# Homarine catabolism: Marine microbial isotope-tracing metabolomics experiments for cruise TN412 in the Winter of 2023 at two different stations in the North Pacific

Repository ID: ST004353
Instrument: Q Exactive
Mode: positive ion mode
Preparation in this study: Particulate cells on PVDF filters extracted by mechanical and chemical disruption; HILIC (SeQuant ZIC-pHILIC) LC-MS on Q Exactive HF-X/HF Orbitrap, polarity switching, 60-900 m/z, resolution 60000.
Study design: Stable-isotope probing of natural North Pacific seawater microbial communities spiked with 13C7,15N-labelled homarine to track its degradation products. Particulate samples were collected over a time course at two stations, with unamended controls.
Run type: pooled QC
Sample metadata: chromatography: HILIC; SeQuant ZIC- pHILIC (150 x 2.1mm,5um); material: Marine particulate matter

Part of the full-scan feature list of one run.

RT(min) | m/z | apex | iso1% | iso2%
11.34 | 164.093 | 1.9e5 | - | -
11.34 | 111.092 | 1.8e5 | - | -
11.34 | 125.082 | 1.7e5 | - | -
11.34 | 166.098 | 1.7e5 | - | -
11.34 | 100.051 | 1.6e5 | - | -
11.34 | 111.056 | 1.6e5 | - | -
11.34 | 165.114 | 1.4e5 | - | -
11.34 | 115.087 | 1.4e5 | - | -
11.34 | 103.087 | 1.3e5 | - | -
11.34 | 206.103 | 1.3e5 | - | -
11.34 | 89.072 | 1.3e5 | - | -
11.34 | 197.104 | 1.2e5 | - | -
11.34 | 202.108 | 1.1e5 | - | -
11.34 | 100.040 | 1.1e5 | - | -
11.34 | 129.066 | 1.1e5 | - | -
11.34 | 139.973 | 1.0e5 | - | -
11.34 | 108.056 | 1.0e5 | - | -
11.34 | 153.077 | 1.0e5 | - | -
11.34 | 69.045 | 9.9e4 | - | -
11.34 | 195.088 | 9.8e4 | - | -
11.34 | 142.061 | 9.7e4 | - | -
11.34 | 192.087 | 9.3e4 | - | -
11.34 | 109.076 | 9.1e4 | - | -
11.34 | 119.090 | 9.1e4 | - | -
11.34 | 99.092 | 9.0e4 | - | -
11.34 | 103.051 | 8.6e4 | - | -
11.34 | 87.056 | 8.6e4 | - | -
11.34 | 124.051 | 8.6e4 | - | -
11.34 | 198.997 | 7.8e4 | - | -
11.34 | 76.076 | 6.8e4 | - | -
11.34 | 200.994 | 6.5e4 | - | -
11.34 | 196.120 | 5.6e4 | - | -
11.34 | 195.124 | 5.4e4 | - | -
11.34 | 141.970 | 4.9e4 | - | -
11.34 | 88.051 | 4.7e4 | - | -
11.34 | 244.118 | 4.6e4 | - | -
11.34 | 111.067 | 4.4e4 | - | -
11.34 | 83.536 | 4.0e4 | - | -
11.34 | 125.108 | 3.3e4 | - | -
11.34 | 158.154 | 3.1e4 | - | -
